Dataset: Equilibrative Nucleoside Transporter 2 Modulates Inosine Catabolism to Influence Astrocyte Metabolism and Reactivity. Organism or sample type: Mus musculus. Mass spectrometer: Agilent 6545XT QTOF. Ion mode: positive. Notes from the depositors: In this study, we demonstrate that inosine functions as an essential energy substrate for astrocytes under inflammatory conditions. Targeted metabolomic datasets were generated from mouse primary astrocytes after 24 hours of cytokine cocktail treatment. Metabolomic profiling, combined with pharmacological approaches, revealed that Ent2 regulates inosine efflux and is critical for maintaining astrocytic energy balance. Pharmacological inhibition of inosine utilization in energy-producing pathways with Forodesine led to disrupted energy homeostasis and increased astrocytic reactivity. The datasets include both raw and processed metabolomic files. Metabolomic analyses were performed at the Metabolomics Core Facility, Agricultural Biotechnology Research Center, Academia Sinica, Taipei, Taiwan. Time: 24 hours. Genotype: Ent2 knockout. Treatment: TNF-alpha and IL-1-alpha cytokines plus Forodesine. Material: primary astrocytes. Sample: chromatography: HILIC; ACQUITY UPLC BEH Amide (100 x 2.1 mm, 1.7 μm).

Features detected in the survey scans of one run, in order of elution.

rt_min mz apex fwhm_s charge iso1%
0.53 196.169 4.7e2 24 - -
0.54 153.138 3.7e2 22 - -
0.54 274.910 3.6e2 16 - -
0.56 112.076 3.3e2 17 - -
0.58 153.091 2.7e2 4 - -
0.58 127.075 2.4e2 3 - -
0.61 217.104 2.5e2 2 - -
0.63 146.926 2.5e2 3 - -
0.64 115.076 3.8e2 3 - -
0.67 153.091 2.8e2 5 - -
0.68 140.002 3.8e2 6 - -
0.68 274.909 3.3e2 8 - -
0.69 217.104 2.6e2 4 - -
0.70 425.362 2.4e2 3 - -
0.71 198.196 4.0e2 23 - -
0.72 95.060 3.5e2 3 - -
0.72 123.055 3.5e2 8 - -
0.73 84.996 2.9e2 8 - -
0.76 195.122 4.0e2 4 - -
0.78 139.051 3.3e2 12 - -
0.78 82.065 3.2e2 4 - -
0.78 79.054 3.1e2 4 - -
0.78 82.914 3.1e2 5 - -
0.78 169.086 2.8e2 3 - -
0.78 140.002 4.3e2 3 - -
0.80 101.060 4.0e2 15 - -
0.80 118.122 3.5e2 5 - -
0.81 686.356 1.1e3 2 - -
0.81 752.403 1.1e3 2 - -
0.81 97.065 6.9e2 8 - -
0.81 153.138 3.5e2 3 - -
0.82 502.315 1.3e3 2 - -
0.82 281.050 1.2e3 3 1 28
0.82 445.118 1.2e3 3 1 44
0.82 485.289 1.2e3 2 - -
0.82 167.055 1.2e3 2 - -
0.82 207.032 1.1e3 2 - -
0.82 480.156 1.1e3 3 - -
0.82 628.193 1.0e3 3 1 53
0.82 313.273 9.2e2 2 - -
0.82 149.045 9.1e2 2 - -
0.82 485.110 8.1e2 2 - -
0.82 702.210 3.1e2 3 - -
0.83 437.193 1.1e3 2 - -
0.83 389.111 8.8e2 2 - -
0.83 352.320 7.7e2 2 - -
0.83 228.195 6.2e2 7 - -
0.83 355.069 4.9e2 2 - -
0.83 91.054 7.6e2 4 - -
0.83 107.086 6.7e2 2 - -
0.83 397.200 5.2e2 2 - -
0.84 719.929 1.1e3 10 - -
0.84 957.888 1.0e3 9 - -
0.84 604.944 9.0e2 10 - -
0.84 838.908 7.4e2 10 - -
0.84 142.122 4.1e2 7 - -
0.84 842.902 3.9e2 9 - -
0.85 485.964 1.1e3 11 - -
0.85 1074.870 8.2e2 10 - -
0.85 955.890 8.2e2 10 - -
0.85 840.906 7.5e2 10 - -
0.85 489.958 7.3e2 10 - -
0.85 253.996 7.3e2 13 - -
0.85 602.946 6.7e2 9 - -
0.85 959.885 6.1e2 10 - -
0.85 836.910 2.9e2 6 - -
0.86 387.191 7.8e2 3 - -
0.86 725.920 7.3e2 10 - -
0.86 606.941 6.6e2 10 - -
0.88 138.127 4.7e2 4 - -
0.90 332.330 6.7e2 3 - -
0.90 142.035 6.2e2 6 - -
0.91 251.999 1.1e3 18 - -
0.91 1072.872 6.9e2 9 - -
0.91 1076.867 6.1e2 11 - -
0.92 284.205 6.4e2 2 - -
0.93 520.332 1.5e3 2 - -
0.93 124.025 1.3e3 3 - -
0.93 59.049 1.1e3 3 - -
0.93 564.357 1.1e3 2 - -
0.93 245.136 9.6e2 2 - -
0.93 650.394 8.7e2 2 - -
0.93 103.075 8.5e2 2 - -
0.93 606.368 8.4e2 2 2 54
0.93 652.409 8.1e2 2 - -
0.93 372.976 7.6e2 11 - -
0.93 628.381 7.5e2 2 - -
0.93 218.211 6.7e2 1 - -
0.93 604.352 6.5e2 2 - -
0.93 672.407 6.3e2 2 2 83
0.93 648.378 6.1e2 2 - -
0.93 393.209 5.6e2 4 - -
0.93 1193.849 3.4e2 6 - -
0.93 82.998 1.4e3 6 - -
0.93 172.132 1.1e3 14 - -
0.93 349.182 5.7e2 4 - -
0.94 101.008 5.8e2 6 - -
0.94 584.857 3.8e2 2 - -
0.94 163.959 3.4e2 6 - -
0.95 344.227 1.0e3 7 - -
